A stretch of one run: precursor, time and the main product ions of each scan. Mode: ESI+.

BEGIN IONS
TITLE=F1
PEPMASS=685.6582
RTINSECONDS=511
123.115 1
149.020 1
279.159 1
391.282 3
458.405 2
531.495 1
603.541 3
612.566 1
612.591 1
649.629 1
650.575 1
667.603 1
668.628 1
685.657 100
END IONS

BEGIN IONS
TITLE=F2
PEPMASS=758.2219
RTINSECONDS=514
147.065 2
207.031 1
221.082 3
267.000 1
281.051 17
295.105 1
326.965 1
341.017 8
355.069 5
369.120 1
415.036 5
429.090 9
475.003 1
503.108 13
758.222 100
END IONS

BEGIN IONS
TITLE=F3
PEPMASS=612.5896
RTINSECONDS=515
262.255 2
265.255 1
281.244 1
299.258 1
313.275 35
327.289 5
335.130 2
339.288 31
340.289 2
341.299 2
353.306 5
577.530 100
594.537 2
595.519 2
595.562 32
END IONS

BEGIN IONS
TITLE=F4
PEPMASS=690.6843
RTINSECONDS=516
59.063 36
301.139 31
369.330 4
413.266 100
549.476 5
575.503 82
632.634 5
655.576 6
673.390 4
673.484 5
673.565 7
673.617 8
END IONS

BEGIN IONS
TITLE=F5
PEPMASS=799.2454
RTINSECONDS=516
57.074 2
59.062 8
113.133 1
149.024 9
150.027 2
167.031 7
184.073 1
189.041 1
261.155 2
280.162 2
391.282 33
392.289 28
457.200 2
600.487 2
614.520 4
615.610 1
619.614 7
739.433 5
739.631 1
781.226 1
781.680 8
781.702 1
782.578 1
797.131 2
799.251 100
END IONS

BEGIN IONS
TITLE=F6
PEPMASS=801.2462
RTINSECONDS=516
59.064 14
184.072 19
381.319 5
382.315 3
382.340 3
392.282 4
459.228 2
602.500 2
616.545 5
642.629 7
658.603 15
659.590 6
660.646 7
660.668 30
714.430 9
741.417 9
741.442 10
741.477 14
765.760 5
766.560 2
766.623 4
783.672 10
783.732 7
801.236 100
END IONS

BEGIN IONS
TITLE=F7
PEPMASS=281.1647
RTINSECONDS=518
57.072 1
65.042 1
93.035 1
121.028 5
122.029 3
123.032 2
149.023 43
150.026 83
151.028 100
205.086 4
206.090 7
207.092 17
281.165 21
END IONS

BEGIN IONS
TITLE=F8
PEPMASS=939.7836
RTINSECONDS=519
184.072 8
301.139 1
392.258 1
659.622 1
660.598 2
660.628 3
661.547 11
661.610 4
683.534 1
685.562 1
939.778 100
END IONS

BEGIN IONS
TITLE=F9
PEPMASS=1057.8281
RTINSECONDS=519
281.051 1
282.048 1
339.290 14
340.293 8
355.068 7
356.072 3
357.064 2
371.100 8
372.103 4
373.095 3
429.092 4
430.086 2
431.083 2
445.120 5
446.123 2
447.117 3
577.525 2
603.534 44
604.535 83
606.561 2
650.519 1
651.540 2
652.535 4
956.784 2
997.794 2
1022.783 5
1040.801 16
1057.818 100
END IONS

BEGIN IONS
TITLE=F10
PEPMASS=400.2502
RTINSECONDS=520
74.094 5
88.112 100
95.085 3
174.099 5
199.073 2
199.985 3
210.947 5
245.160 3
281.135 1
283.259 1
294.971 3
311.290 4
311.301 1
339.954 5
340.376 2
341.089 11
382.221 3
382.299 8
382.317 12
382.887 3
383.268 6
383.281 11
383.345 10
400.248 50
END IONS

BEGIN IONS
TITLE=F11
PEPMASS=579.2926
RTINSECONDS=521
301.141 100
579.292 18
END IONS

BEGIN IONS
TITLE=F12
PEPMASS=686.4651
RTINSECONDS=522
113.135 2
149.022 31
167.031 8
205.085 9
261.152 3
279.160 32
313.273 6
361.278 2
387.283 3
391.285 100
408.316 3
413.294 1
415.316 2
523.487 2
547.518 1
613.574 2
651.553 2
651.580 1
651.603 2
668.659 2
669.559 2
669.599 2
END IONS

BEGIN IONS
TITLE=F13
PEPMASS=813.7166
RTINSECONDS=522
184.072 31
207.998 11
264.267 4
265.271 2
341.308 4
342.307 4
512.422 14
524.478 2
530.431 45
540.447 15
558.461 55
568.497 6
606.557 7
627.543 4
628.540 63
629.532 4
629.566 6
632.618 2
632.650 2
633.615 2
633.640 11
650.647 2
700.283 2
778.721 2
778.760 2
795.688 33
796.690 100
797.721 4
END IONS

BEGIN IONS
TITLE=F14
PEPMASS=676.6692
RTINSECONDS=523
325.288 2
343.300 14
361.310 2
389.306 1
390.308 2
391.315 3
398.243 1
399.324 1
417.337 45
418.340 1
419.353 10
578.521 1
641.587 39
659.598 100
660.604 1
END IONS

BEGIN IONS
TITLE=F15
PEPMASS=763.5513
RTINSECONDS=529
59.063 2
88.113 1
184.072 1
339.295 1
447.332 1
577.517 3
578.524 29
579.539 1
647.561 1
658.651 1
681.592 1
703.474 1
763.552 100
END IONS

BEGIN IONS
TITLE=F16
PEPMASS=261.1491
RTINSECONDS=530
54.988 14
85.097 3
88.116 20
98.975 100
99.980 44
121.101 3
139.998 40
140.956 4
141.004 20
141.035 20
158.994 16
159.034 27
159.996 18
160.039 50
201.001 26
201.031 4
201.060 22
201.088 9
208.146 18
226.183 26
244.154 89
END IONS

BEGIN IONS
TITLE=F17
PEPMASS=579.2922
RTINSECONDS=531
301.141 100
579.291 20
END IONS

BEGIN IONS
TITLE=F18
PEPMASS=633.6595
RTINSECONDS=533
252.268 10
253.272 7
264.268 100
265.272 78
282.279 17
283.281 11
368.387 2
369.393 4
603.626 11
615.625 45
END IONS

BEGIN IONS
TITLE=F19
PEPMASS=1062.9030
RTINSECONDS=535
413.265 10
672.624 100
673.628 2
END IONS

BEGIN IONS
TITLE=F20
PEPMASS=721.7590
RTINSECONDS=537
59.063 2
88.113 30
339.289 10
340.292 8
347.292 1
397.275 21
421.368 7
422.371 12
451.219 2
580.537 8
606.554 12
616.640 2
634.650 13
686.615 38
704.627 12
721.755 100
END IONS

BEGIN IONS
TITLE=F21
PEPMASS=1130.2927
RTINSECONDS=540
184.073 1
267.000 1
281.052 3
297.082 1
341.020 3
355.071 9
371.102 13
429.089 6
445.121 8
503.106 1
519.139 2
1043.817 1
1130.299 100
END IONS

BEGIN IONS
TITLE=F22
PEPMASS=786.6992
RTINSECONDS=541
88.113 10
184.072 17
207.998 4
579.532 2
601.512 3
601.536 1
645.630 1
699.489 1
699.582 1
699.619 1
726.559 1
743.460 1
768.695 1
786.699 100
END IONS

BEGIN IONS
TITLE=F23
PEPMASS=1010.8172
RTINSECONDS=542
408.288 1
478.343 1
603.534 15
605.552 12
619.560 1
732.678 1
754.528 1
992.866 1
1007.599 1
1010.809 100
END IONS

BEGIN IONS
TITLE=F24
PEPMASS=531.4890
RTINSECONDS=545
69.073 1
81.073 1
121.099 1
123.116 7
390.304 1
458.396 4
458.888 2
494.938 4
495.455 2
514.320 1
531.489 100
END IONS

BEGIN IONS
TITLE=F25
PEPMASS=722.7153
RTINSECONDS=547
59.062 9
88.114 1
133.091 1
291.227 2
423.350 4
449.367 3
451.368 2
537.498 1
577.512 1
581.536 3
607.567 15
646.639 2
655.641 2
663.448 2
669.636 2
673.650 3
673.688 1
687.643 2
687.697 2
704.704 3
705.488 8
705.536 2
705.682 4
705.707 1
705.732 2
705.763 1
720.393 2
722.714 100
END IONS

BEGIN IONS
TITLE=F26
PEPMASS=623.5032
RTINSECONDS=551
59.060 1
93.071 1
147.121 1
203.185 1
254.283 5
255.288 2
269.306 1
337.270 6
338.347 1
339.284 1
559.541 1
563.461 1
563.539 1
570.594 2
587.574 2
588.536 1
588.583 1
605.551 1
605.641 17
606.560 1
606.624 10
623.506 100
END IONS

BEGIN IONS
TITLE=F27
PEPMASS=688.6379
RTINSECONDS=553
123.120 1
133.096 2
135.116 2
149.020 6
150.020 1
150.030 2
151.027 2
161.128 1
163.143 2
167.033 2
177.164 2
203.176 2
205.082 2
279.167 3
280.170 2
281.166 3
301.221 1
370.356 2
391.287 7
392.287 11
393.289 12
483.371 2
503.306 3
671.485 4
671.536 2
671.583 2
671.623 3
688.641 100
END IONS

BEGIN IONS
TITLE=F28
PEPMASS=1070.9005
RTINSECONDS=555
184.070 1
413.265 88
414.273 3
605.551 2
663.449 3
679.621 1
680.622 91
681.622 2
969.855 2
1012.810 2
1034.941 8
1070.897 100
END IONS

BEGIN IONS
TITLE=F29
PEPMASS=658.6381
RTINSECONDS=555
360.353 15
640.630 100
END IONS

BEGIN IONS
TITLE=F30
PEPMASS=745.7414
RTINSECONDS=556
88.078 3
88.114 30
89.069 1
184.067 2
184.080 2
429.167 1
601.511 1
601.551 1
603.539 3
604.518 3
604.545 16
605.520 1
630.539 3
630.560 1
630.586 2
641.583 2
647.499 2
654.623 2
680.605 3
680.646 1
685.685 4
686.633 5
727.692 1
727.723 1
727.774 1
728.633 4
743.608 1
745.741 100
END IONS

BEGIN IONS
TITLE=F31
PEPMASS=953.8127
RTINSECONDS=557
59.063 3
149.024 7
205.084 7
279.160 31
360.357 7
517.460 3
517.970 2
531.495 2
640.629 100
641.636 3
658.636 6
675.614 3
675.665 37
676.660 1
681.607 2
846.551 8
847.557 2
871.757 2
876.601 3
894.647 1
906.633 2
918.781 2
935.727 1
935.778 2
936.753 1
936.828 2
END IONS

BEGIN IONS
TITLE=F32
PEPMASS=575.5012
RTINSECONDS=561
149.023 13
150.025 4
205.086 8
206.089 5
279.159 16
280.163 16
296.186 1
297.193 1
575.503 100
END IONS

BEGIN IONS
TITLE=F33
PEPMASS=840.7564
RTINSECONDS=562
313.275 2
523.472 3
549.487 86
551.503 100
552.511 2
553.505 1
566.489 3
567.497 6
567.555 2
655.568 29
763.507 4
775.544 4
793.562 2
805.727 14
823.739 18
END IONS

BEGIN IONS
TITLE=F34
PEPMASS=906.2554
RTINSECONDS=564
147.065 1
207.031 1
221.084 3
266.998 1
281.051 4
295.103 1
341.018 4
355.070 12
369.124 1
400.985 1
415.038 1
429.090 18
489.057 1
503.108 2
577.131 1
589.511 1
871.774 1
889.230 1
906.261 100
END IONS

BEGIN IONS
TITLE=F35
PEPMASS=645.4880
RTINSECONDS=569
123.120 1
149.130 2
163.148 1
169.089 1
175.151 1
177.168 1
189.164 2
197.080 18
203.183 2
231.209 1
237.110 2
263.129 1
271.237 1
285.265 1
339.193 1
367.235 1
395.353 1
435.388 2
439.287 1
585.576 1
609.611 1
610.585 1
613.451 1
613.480 1
627.431 2
627.494 1
627.633 1
645.482 100
END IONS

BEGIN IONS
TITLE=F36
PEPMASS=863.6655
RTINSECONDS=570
69.046 34
235.089 12
549.495 33
550.482 36
550.508 12
551.498 13
563.457 18
564.465 19
564.485 28
575.480 12
576.505 9
577.518 21
578.520 49
589.474 25
590.456 12
590.494 72
591.464 14
591.500 24
592.479 22
592.507 33
603.512 11
744.612 14
786.671 10
828.700 9
828.732 21
828.828 9
846.733 100
846.763 9
END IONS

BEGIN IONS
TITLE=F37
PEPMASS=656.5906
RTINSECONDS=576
255.211 5
256.212 5
281.013 4
309.046 11
313.275 16
325.287 2
337.079 2
365.318 11
369.347 2
383.331 27
411.350 4
439.376 13
467.407 3
495.441 2
512.454 5
517.475 2
517.974 2
549.285 2
579.340 4
591.376 17
605.627 2
607.606 1
621.418 6
621.456 1
621.618 35
639.432 4
639.629 24
656.583 100
END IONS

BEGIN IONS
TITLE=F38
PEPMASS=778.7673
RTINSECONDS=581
193.015 4
221.048 18
237.042 4
284.298 3
461.293 7
473.332 28
479.410 7
493.424 8
504.515 4
505.428 16
507.441 100
519.442 26
521.454 49
522.524 58
533.457 30
535.471 50
540.537 21
547.475 12
549.489 9
561.493 7
563.505 3
713.576 3
725.616 12
731.595 3
743.622 99
760.650 3
760.756 21
761.642 16
END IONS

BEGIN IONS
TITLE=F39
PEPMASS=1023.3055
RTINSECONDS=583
59.062 2
184.074 1
301.138 1
745.633 16
963.523 1
1023.307 100
END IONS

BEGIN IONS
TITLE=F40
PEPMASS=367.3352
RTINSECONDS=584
88.113 100
89.116 35
322.311 3
367.338 12
END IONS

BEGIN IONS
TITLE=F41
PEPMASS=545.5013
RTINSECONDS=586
81.071 1
123.119 6
227.089 1
256.036 1
508.961 6
509.474 1
527.336 1
527.511 1
528.397 1
545.505 100
END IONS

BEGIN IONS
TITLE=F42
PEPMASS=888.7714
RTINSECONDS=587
88.113 1
285.219 1
303.230 1
313.273 2
411.311 1
451.343 1
551.503 48
575.504 1
597.503 1
606.552 1
615.478 1
615.502 4
771.650 1
772.623 1
821.718 1
825.685 1
825.711 1
828.515 1
828.698 1
839.723 1
853.702 1
853.735 3
854.784 1
871.724 2
871.757 2
871.889 1
888.770 100
END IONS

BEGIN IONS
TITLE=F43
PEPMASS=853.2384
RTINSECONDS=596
256.263 3
257.268 2
547.764 6
548.776 32
549.779 20
550.782 4
551.500 3
552.502 5
578.522 2
579.531 3
580.531 3
580.549 2
611.880 3
612.880 12
612.915 2
613.882 10
654.526 3
771.664 1
802.618 2
802.765 1
811.665 2
818.638 2
818.680 4
836.642 2
836.722 3
836.784 2
849.693 3
853.232 100
END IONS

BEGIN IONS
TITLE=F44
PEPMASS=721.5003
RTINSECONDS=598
59.061 20
184.071 15
255.217 6
268.245 6
451.205 18
451.231 9
579.535 6
580.532 46
580.561 6
606.549 100
623.507 13
668.685 9
703.727 7
704.523 9
704.699 45
704.749 28
END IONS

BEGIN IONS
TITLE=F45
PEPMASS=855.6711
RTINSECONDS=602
102.129 1
517.421 1
525.474 1
537.482 1
552.514 2
564.545 1
599.484 2
773.663 100
838.692 1
838.773 2
END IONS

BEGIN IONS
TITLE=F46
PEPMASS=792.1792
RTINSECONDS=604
88.111 2
133.087 2
184.076 9
339.280 10
519.430 7
521.450 18
521.473 10
523.472 16
523.492 5
536.508 15
547.475 33
549.482 19
605.543 8
606.550 21
607.558 100
627.641 2
651.523 16
651.538 8
651.549 3
734.543 9
734.580 5
757.717 7
757.764 4
774.741 7
774.767 17
774.806 7
775.741 13
775.772 8
END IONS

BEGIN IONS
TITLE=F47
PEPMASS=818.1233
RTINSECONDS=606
88.116 2
102.128 1
215.180 2
233.190 13
313.273 10
369.349 2
521.458 2
523.463 1
545.459 40
547.470 16
549.486 12
549.520 1
551.504 100
577.513 2
632.572 5
633.537 6
633.563 2
633.591 10
724.697 4
760.580 4
760.615 6
783.724 6
783.818 2
797.801 8
801.711 3
801.763 3
801.801 2
801.838 6
END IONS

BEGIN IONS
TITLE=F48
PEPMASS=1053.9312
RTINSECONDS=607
184.072 11
221.084 1
281.053 2
295.103 1
341.016 1
355.071 4
429.089 2
503.105 2
503.133 1
577.117 1
769.655 2
797.673 1
1053.933 100
END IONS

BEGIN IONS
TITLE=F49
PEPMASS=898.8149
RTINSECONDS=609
203.179 7
269.227 7
287.238 10
288.240 9
311.258 6
313.264 13
314.265 11
340.295 7
549.487 15
550.493 41
551.495 37
575.504 27
576.507 81
577.513 82
578.524 33
579.528 32
597.487 8
598.493 32
599.493 34
623.505 12
624.507 42
625.513 64
626.524 51
627.527 68
813.697 7
863.741 7
881.751 100
895.915 7
END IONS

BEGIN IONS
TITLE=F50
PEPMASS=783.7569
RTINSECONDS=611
211.206 2
225.219 1
239.236 2
496.445 1
509.457 55
510.460 100
523.472 41
524.475 82
537.488 40
538.492 88
551.505 6
552.507 17
710.682 1
781.220 2
END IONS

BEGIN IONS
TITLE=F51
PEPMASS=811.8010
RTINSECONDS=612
510.460 6
511.462 10
512.464 7
523.472 3
524.475 6
525.478 9
526.480 7
535.471 10
536.475 46
537.480 91
538.485 100
539.495 60
540.497 49
549.488 6
550.492 28
551.494 59
552.499 55
553.507 18
554.512 14
564.508 8
565.510 18
566.512 15
579.522 2
580.530 2
738.715 4
794.725 5
809.156 2
END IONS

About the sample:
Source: Mus musculus
Treatment: adipocyte conditioned medium, palmitate + oleate
Material: macrophages
Genotype: wild type
Method: QTOF positive mode
Study: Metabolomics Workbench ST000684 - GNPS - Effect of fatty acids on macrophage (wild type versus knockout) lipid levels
